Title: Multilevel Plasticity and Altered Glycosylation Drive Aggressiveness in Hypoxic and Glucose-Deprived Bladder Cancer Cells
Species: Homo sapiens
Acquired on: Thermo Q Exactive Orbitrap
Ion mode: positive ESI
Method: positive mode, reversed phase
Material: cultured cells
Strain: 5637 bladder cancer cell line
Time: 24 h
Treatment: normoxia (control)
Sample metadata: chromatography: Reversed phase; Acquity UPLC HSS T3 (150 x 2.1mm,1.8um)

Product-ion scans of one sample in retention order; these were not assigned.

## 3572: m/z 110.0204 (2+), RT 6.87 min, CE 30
(72.938, 6),
(74.998, 5),
(78.000, 24),
(86.506, 21),
(87.005, 100),
(87.506, 6),
(96.010, 5),
(112.967, 17),
(113.964, 78),
(131.974, 16)

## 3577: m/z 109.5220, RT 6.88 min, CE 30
(71.941, 4),
(72.938, 6),
(74.998, 6),
(77.999, 26),
(86.007, 4),
(87.005, 100),
(96.010, 3)

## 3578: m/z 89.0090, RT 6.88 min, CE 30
(72.045, 100)

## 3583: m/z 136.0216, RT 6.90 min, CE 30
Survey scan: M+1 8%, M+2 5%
(109.011, 2),
(136.022, 100)

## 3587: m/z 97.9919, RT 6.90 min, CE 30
(56.943, 3),
(56.966, 72),
(71.941, 10),
(72.938, 24),
(74.998, 16),
(78.000, 20),
(87.005, 100),
(90.948, 2),
(96.010, 4)

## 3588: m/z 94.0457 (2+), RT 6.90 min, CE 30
(50.517, 2),
(59.522, 7),
(62.025, 13),
(71.030, 100),
(71.530, 12),
(72.029, 4),
(80.035, 10),
(82.014, 6),
(82.538, 4),
(100.025, 5)

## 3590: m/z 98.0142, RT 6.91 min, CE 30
(56.943, 3),
(56.966, 73),
(71.941, 11),
(72.938, 24),
(74.998, 14),
(77.999, 23),
(81.071, 3),
(86.007, 3),
(87.005, 100),
(96.010, 7)

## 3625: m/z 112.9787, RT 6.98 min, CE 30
(58.066, 12),
(67.055, 7),
(69.071, 3),
(71.050, 2),
(71.941, 73),
(72.938, 100),
(89.003, 4),
(90.948, 6),
(91.002, 3),
(95.050, 3)

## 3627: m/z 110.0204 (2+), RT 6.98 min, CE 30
(72.938, 5),
(74.998, 5),
(77.501, 6),
(77.999, 25),
(86.506, 19),
(87.005, 100),
(87.506, 6),
(112.967, 18),
(113.964, 77),
(131.974, 17)

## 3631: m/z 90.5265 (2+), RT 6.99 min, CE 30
(56.966, 100),
(58.506, 11),
(67.511, 10),
(70.013, 3),
(72.082, 15),
(73.049, 11),
(76.516, 3),
(79.019, 10),
(88.024, 3),
(164.923, 4)

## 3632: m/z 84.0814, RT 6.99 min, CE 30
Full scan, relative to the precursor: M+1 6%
(51.045, 63),
(53.003, 100),
(53.501, 75),
(68.414, 95),
(74.228, 87)

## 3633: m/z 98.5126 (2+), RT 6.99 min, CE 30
(56.966, 53),
(72.938, 24),
(78.000, 16),
(79.055, 16),
(81.071, 47),
(86.506, 19),
(87.005, 90),
(112.967, 21),
(113.964, 100),
(131.974, 18)
